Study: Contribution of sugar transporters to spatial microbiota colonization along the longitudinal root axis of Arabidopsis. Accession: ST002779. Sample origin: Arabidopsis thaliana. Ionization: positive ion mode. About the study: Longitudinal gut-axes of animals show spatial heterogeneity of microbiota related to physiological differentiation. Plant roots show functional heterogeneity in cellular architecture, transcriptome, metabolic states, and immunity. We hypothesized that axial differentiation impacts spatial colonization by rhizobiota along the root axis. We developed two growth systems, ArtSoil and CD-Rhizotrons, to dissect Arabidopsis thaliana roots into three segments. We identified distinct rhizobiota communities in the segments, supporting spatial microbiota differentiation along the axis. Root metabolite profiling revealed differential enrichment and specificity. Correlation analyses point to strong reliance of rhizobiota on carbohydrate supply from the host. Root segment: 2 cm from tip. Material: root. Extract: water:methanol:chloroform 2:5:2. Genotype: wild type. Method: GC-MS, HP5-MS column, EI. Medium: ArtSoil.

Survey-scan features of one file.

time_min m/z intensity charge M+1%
11.38 342.141 3.2e3 - -
11.41 205.100 2.7e3 1 21
11.41 292.126 9.6e3 1 30
11.41 117.034 3.2e3 - -
11.41 217.100 2.9e3 - -
11.41 220.089 4.4e3 - -
11.45 228.060 1.6e4 1 16
11.45 184.035 4.5e3 - -
11.45 110.019 2.6e3 - -
11.48 243.206 3.2e3 - -
11.50 207.027 1.7e4 - -
11.50 341.010 1.0e4 1 33
11.50 355.061 7.3e3 1 38
11.50 281.044 5.3e3 1 30
11.50 266.993 4.4e3 - -
11.50 324.979 4.1e3 1 36
11.50 208.028 3.4e3 - -
11.50 133.034 2.2e3 - -
11.50 295.095 1.1e4 1 31
11.50 209.024 2.5e3 - -
11.51 219.117 3.8e3 1 19
11.57 220.089 3.1e3 - -
11.57 117.035 2.1e3 - -
11.57 292.125 6.8e3 1 28
11.60 383.168 2.1e3 - -
11.63 247.111 2.3e3 1 22
11.63 309.160 2.0e3 - -
11.63 156.044 3.4e3 - -
11.63 288.101 3.3e3 1 27
11.63 129.068 3.0e3 - -
11.63 304.095 2.1e3 - -
11.64 198.053 6.4e3 1 15
11.64 170.060 2.3e3 - -
11.64 89.039 2.2e3 - -
11.65 235.107 3.9e3 - -
11.66 383.168 3.0e3 1 27
11.67 130.064 4.7e3 - -
11.67 84.042 1.7e4 1 8
11.67 103.052 5.7e3 - -
11.67 144.077 2.9e3 - -
11.67 105.067 1.0e4 1 11
11.67 250.119 9.9e3 1 21
11.67 132.077 9.8e3 - -
11.67 146.092 8.5e3 - -
11.67 114.070 5.1e3 - -
11.67 104.059 4.2e3 - -
11.67 159.067 3.6e3 - -
11.67 158.060 3.5e3 - -
11.67 116.054 2.7e3 - -
11.67 65.037 2.5e3 - -
11.68 91.052 1.2e4 1 14
11.68 117.059 3.3e3 - -
11.68 102.065 2.8e3 - -
11.68 78.025 7.5e3 - -
11.69 100.052 2.1e3 - -
11.69 243.093 2.0e3 - -
11.69 69.067 2.9e3 - -
11.70 184.035 1.7e4 - -
11.70 77.021 1.6e4 - -
11.70 369.104 1.4e4 1 25
11.70 134.040 1.1e4 1 12
11.70 354.079 2.3e3 - -
11.70 83.082 2.0e3 - -
11.70 100.019 3.4e3 - -
11.72 66.020 3.2e3 - -
11.74 126.013 2.6e3 - -
11.78 78.024 7.4e3 - -
11.80 127.021 3.7e3 - -
11.81 234.104 3.7e3 - -
11.81 128.051 2.0e3 - -
11.81 159.091 8.9e3 - -
11.81 306.143 7.6e3 1 33
11.81 130.030 4.3e3 - -
11.81 205.102 3.6e3 - -
11.81 131.068 2.8e3 - -
11.81 133.012 2.2e3 - -
11.82 116.053 5.5e3 - -
11.82 130.062 2.7e3 - -
11.82 69.038 2.0e3 - -
11.83 217.101 2.7e3 - -
11.84 155.085 3.4e3 - -
11.89 158.071 2.0e3 - -
11.90 157.085 4.4e3 - -
11.90 156.081 1.1e4 - -
11.90 116.051 2.1e3 - -
11.91 240.050 2.3e3 - -
11.91 342.141 1.2e4 1 33
11.91 239.050 8.1e3 - -
11.95 244.110 2.3e3 - -
11.96 217.100 3.1e3 1 18
12.05 204.093 8.4e3 - -
12.05 363.159 1.1e4 1 29
12.05 74.045 1.1e4 - -
12.05 174.091 1.1e4 - -
12.05 158.062 1.0e4 1 16
12.05 129.081 9.4e3 - -
12.05 131.032 9.3e3 - -
12.05 218.101 8.4e3 - -
12.05 130.069 4.1e3 - -
12.05 214.067 3.5e3 - -
12.05 320.142 3.2e3 - -
12.05 245.119 3.0e3 - -
12.05 219.103 2.7e3 - -
12.05 150.045 2.5e3 - -
12.05 89.040 2.1e3 - -
12.06 100.055 1.0e4 - -
12.06 140.048 8.9e3 1 17
12.06 133.029 7.3e3 - -
12.06 258.090 7.1e3 1 22
12.06 221.078 4.5e3 - -
12.06 214.065 4.0e3 - -
12.06 132.030 4.0e3 - -
12.06 186.054 3.3e3 - -
12.06 72.037 3.1e3 - -
12.06 113.062 2.8e3 - -
12.06 274.120 2.7e3 1 28
12.06 134.040 2.6e3 - -
12.06 114.069 2.5e3 - -
12.06 117.033 2.4e3 - -
12.06 112.056 2.3e3 - -
12.06 276.103 2.2e3 - -
12.06 202.101 2.2e3 - -
12.06 204.091 7.0e3 - -
12.06 101.064 2.6e3 - -
12.07 146.077 2.2e3 - -
12.10 267.079 2.4e3 - -
12.10 223.089 2.0e3 1 25
12.14 84.074 3.7e3 - -
12.14 89.039 2.4e3 - -
12.14 124.109 2.1e3 - -
12.15 69.068 1.7e4 - -
12.15 67.052 1.6e4 - -
12.15 170.095 1.6e4 1 13
12.15 93.067 1.5e4 - -
12.15 136.108 1.4e4 1 17
12.15 185.118 1.3e4 1 16
12.15 134.092 1.3e4 1 13
12.15 97.087 1.1e4 1 8
12.15 122.094 1.0e4 1 14
12.15 81.062 9.9e3 - -
12.15 95.081 9.4e3 - -
12.15 62.016 8.9e3 - -
12.15 91.052 8.7e3 - -
12.15 218.097 8.5e3 1 21
12.15 109.085 6.1e3 - -
12.15 87.024 5.5e3 1 11
12.15 192.115 5.3e3 - -
12.15 119.082 4.8e3 - -
12.15 68.055 4.2e3 - -
12.15 153.069 3.9e3 - -
12.15 121.097 3.4e3 - -
12.15 145.100 2.5e3 - -
12.15 65.037 2.2e3 - -
12.15 63.007 4.1e3 - -
12.15 103.053 3.4e3 - -
12.15 70.069 2.3e3 - -
12.15 120.081 2.3e3 - -
12.15 117.067 2.0e3 - -
12.16 207.028 3.3e3 1 24
12.21 217.101 2.7e3 - -
12.21 126.012 2.1e3 - -
12.22 286.170 2.3e3 - -
12.22 86.040 3.2e3 - -
12.22 89.040 2.4e3 - -
12.23 197.106 5.8e3 1 14
12.23 66.020 3.0e3 - -
12.24 355.060 3.4e3 1 32
12.24 221.078 3.1e3 1 25
12.25 131.034 5.6e3 - -
12.25 226.120 4.6e3 - -
12.26 129.035 4.9e3 - -
12.26 117.034 1.2e4 1 11
12.26 257.186 7.8e3 1 21
12.32 323.175 2.7e3 1 32
12.34 429.076 2.7e3 1 41
12.34 591.160 7.1e3 1 61
12.34 341.009 6.4e3 - -
12.34 326.109 3.3e3 - -
12.38 359.056 9.6e3 - -
12.38 341.014 8.6e3 - -
12.38 265.014 6.6e3 1 30
12.38 473.011 5.3e3 - -
12.38 456.982 4.1e3 - -
12.38 205.049 3.5e3 - -
12.38 342.011 2.8e3 - -
12.38 474.011 2.7e3 - -
12.38 457.981 2.5e3 - -
12.38 295.094 2.2e3 - -
12.38 360.053 2.1e3 - -
12.38 209.025 2.1e3 - -
12.38 189.018 2.0e3 - -
12.38 269.986 2.0e3 - -
12.38 207.028 1.6e4 - -
12.38 398.994 1.0e4 - -
12.38 339.029 1.0e4 1 33
12.38 489.043 9.9e3 1 43
12.38 324.987 7.9e3 - -
12.38 248.982 6.9e3 - -
12.38 577.110 6.8e3 1 58
12.38 133.044 6.3e3 - -
12.38 382.964 6.2e3 1 40
12.38 245.096 5.7e3 - -
12.38 456.979 5.1e3 - -
12.38 399.994 4.5e3 - -
12.38 404.970 4.2e3 1 26
12.38 117.019 3.8e3 - -
12.38 250.977 3.4e3 - -
12.38 208.027 3.1e3 - -
12.38 322.999 2.9e3 - -
12.38 325.984 2.9e3 - -
12.38 145.083 2.8e3 - -
12.38 150.049 2.4e3 - -
12.38 458.984 2.4e3 1 38
12.38 440.950 2.2e3 - -
12.38 475.010 2.0e3 - -
12.43 217.101 2.2e3 - -
12.51 217.102 9.1e3 - -
12.52 245.096 3.3e3 - -
12.53 78.024 6.7e3 - -
12.54 348.160 2.1e3 1 38
12.54 231.128 1.7e4 - -
12.54 116.085 1.7e4 - -
12.54 141.080 1.3e4 - -
12.54 132.080 1.2e4 - -
12.54 188.087 1.1e4 - -
12.54 116.050 7.9e3 - -
12.54 74.045 7.4e3 - -
12.54 131.069 4.8e3 - -
12.54 218.098 4.8e3 1 23
12.54 258.114 4.6e3 - -
12.54 232.128 3.6e3 - -
12.54 202.067 3.6e3 - -
12.54 159.081 3.6e3 - -
12.54 189.085 3.2e3 - -
12.55 117.072 6.4e3 - -
12.55 100.055 4.4e3 - -
12.55 133.032 2.4e3 - -
12.55 233.122 2.1e3 - -
12.55 246.105 2.0e3 - -
12.55 103.054 3.0e3 - -
12.55 305.133 3.0e3 1 25
12.55 408.188 2.8e3 1 34
12.55 271.075 2.3e3 - -
12.56 307.148 2.0e3 1 33
12.56 451.065 5.7e3 1 33
12.58 221.080 2.7e3 1 27
12.62 174.109 4.3e3 1 17
12.65 197.127 2.8e3 - -
12.65 155.082 2.1e3 - -
12.67 78.025 6.3e3 - -
12.70 307.150 8.1e3 1 34
12.70 103.055 7.6e3 - -
12.70 189.071 4.6e3 - -
12.70 277.140 2.4e3 - -
12.70 117.034 3.5e3 - -
12.71 129.036 4.1e3 - -
12.71 169.099 3.4e3 1 18
12.71 204.095 3.0e3 - -
12.71 303.136 2.4e3 1 25
12.71 187.110 2.7e3 - -
12.75 74.044 9.7e3 - -
12.75 229.113 6.0e3 - -
12.75 230.104 3.0e3 - -
12.75 155.096 1.3e4 - -
12.75 84.043 1.3e4 - -
12.75 83.059 7.9e3 - -
12.75 116.050 6.6e3 - -
12.75 131.070 6.0e3 1 16
12.75 158.067 5.7e3 1 18
12.75 90.071 4.8e3 - -
12.75 139.066 3.9e3 - -
12.75 275.120 3.0e3 - -
12.75 72.037 2.2e3 - -
12.76 157.081 9.8e3 - -
12.76 140.052 3.1e3 - -
12.76 130.061 2.7e3 - -
12.76 145.089 2.5e3 - -
12.76 258.092 2.4e3 1 29
12.76 160.074 2.0e3 - -
12.76 133.032 2.0e3 - -
12.77 268.075 8.5e3 1 21
12.77 165.070 2.0e3 - -
12.78 221.128 5.4e3 - -
12.78 292.214 9.5e3 1 28
12.78 261.159 2.7e3 1 22
12.78 145.092 2.1e3 - -
12.79 288.114 4.1e3 - -
12.79 129.036 1.1e4 - -
12.79 217.102 4.2e3 - -
12.79 306.141 3.8e3 - -
12.79 272.109 2.0e3 - -
12.79 171.090 2.5e3 - -
12.80 275.153 7.9e3 1 26
12.80 221.079 3.2e3 1 23
12.80 89.040 2.6e3 - -
12.81 322.132 3.7e3 - -
12.82 322.130 3.7e3 - -
12.82 83.082 5.0e3 - -
12.83 123.114 5.9e3 - -
12.83 179.175 3.2e3 - -
12.83 67.052 2.9e3 - -
12.83 82.074 2.7e3 - -
12.83 111.114 2.6e3 - -
12.83 95.083 2.5e3 - -
12.83 69.068 5.3e3 - -
12.83 137.129 4.3e3 - -
12.83 81.068 3.6e3 - -
12.83 109.098 3.0e3 - -
12.83 105.069 2.3e3 - -
12.83 180.182 2.3e3 - -
12.83 305.101 2.0e3 - -
12.84 278.141 3.0e3 - -
12.84 161.080 2.0e3 - -
12.84 277.140 8.3e3 - -
12.84 160.075 7.9e3 - -
12.84 189.072 7.0e3 1 23
12.84 321.129 4.4e3 - -
12.84 133.033 2.0e3 - -
12.84 217.076 2.4e3 - -
12.86 309.126 3.4e3 1 27
12.86 255.081 2.8e3 - -
12.86 345.128 3.6e3 1 34
12.87 174.108 2.1e3 - -
12.88 319.148 2.0e3 - -
12.88 307.149 2.2e3 - -
12.90 143.053 8.9e3 - -
12.90 113.039 3.2e3 - -
12.90 151.037 2.0e3 - -
12.91 129.068 1.7e4 - -
12.91 117.034 1.4e4 1 11
12.91 129.034 1.2e4 - -
12.91 243.116 1.0e4 - -
12.91 133.012 1.0e4 - -
12.91 133.044 9.3e3 - -
12.91 143.049 9.1e3 - -
12.91 171.079 7.8e3 1 17
12.91 103.054 7.2e3 1 15
12.91 81.032 7.0e3 - -
12.91 155.050 6.5e3 - -
12.91 103.017 5.8e3 - -
12.91 161.060 5.6e3 - -
12.91 143.079 5.3e3 - -
12.91 317.133 5.1e3 1 28
12.91 142.076 4.5e3 - -
12.91 69.030 4.4e3 - -
12.91 101.030 4.2e3 - -
12.91 245.099 3.7e3 1 24
12.91 89.040 3.5e3 - -
12.91 116.026 3.4e3 - -
12.91 170.071 2.4e3 - -
12.91 169.063 2.2e3 - -
12.91 72.037 2.2e3 - -
12.91 134.041 2.2e3 - -
12.91 207.090 2.1e3 - -
12.91 157.066 2.1e3 - -
12.91 150.048 2.0e3 - -
12.91 305.132 2.0e3 - -
12.91 103.053 7.9e3 1 13
12.91 183.044 2.3e3 - -
12.91 273.091 2.2e3 - -
12.95 326.961 2.9e3 - -
12.96 207.027 1.3e4 1 20
12.96 295.096 9.2e3 1 31
12.96 281.044 9.0e3 1 29
12.96 341.008 6.0e3 1 31
12.96 369.113 5.9e3 1 32
12.96 355.061 2.6e3 1 35
12.97 217.102 6.6e3 - -
12.97 191.087 4.1e3 1 19
12.98 156.081 2.4e3 - -
12.99 212.150 2.3e3 1 17
13.00 155.084 2.8e3 - -
13.00 212.151 2.5e3 - -
13.00 197.127 4.6e3 1 19
13.07 117.068 3.8e3 - -
13.12 90.041 3.1e3 - -
13.12 132.034 2.4e3 - -
13.13 118.060 7.0e3 - -
13.13 154.049 6.4e3 - -
13.13 151.037 3.1e3 - -
13.13 145.059 2.4e3 - -
13.13 206.102 1.7e4 - -
13.13 89.039 1.6e4 - -
13.13 130.064 1.5e4 - -
13.13 77.031 1.3e4 - -
13.13 133.010 1.2e4 - -
13.13 317.133 1.2e4 1 31
13.13 102.038 8.9e3 - -
13.13 422.205 8.3e3 1 40
13.13 229.101 7.8e3 - -
13.13 207.099 7.4e3 1 13
13.13 221.081 7.2e3 1 26
13.13 78.029 7.2e3 - -
13.13 91.052 7.0e3 1 15
13.13 116.051 5.9e3 - -
13.13 306.141 5.9e3 - -
13.13 74.013 5.1e3 - -
13.13 143.054 5.0e3 - -
13.13 150.049 4.7e3 - -
13.13 160.073 3.8e3 - -
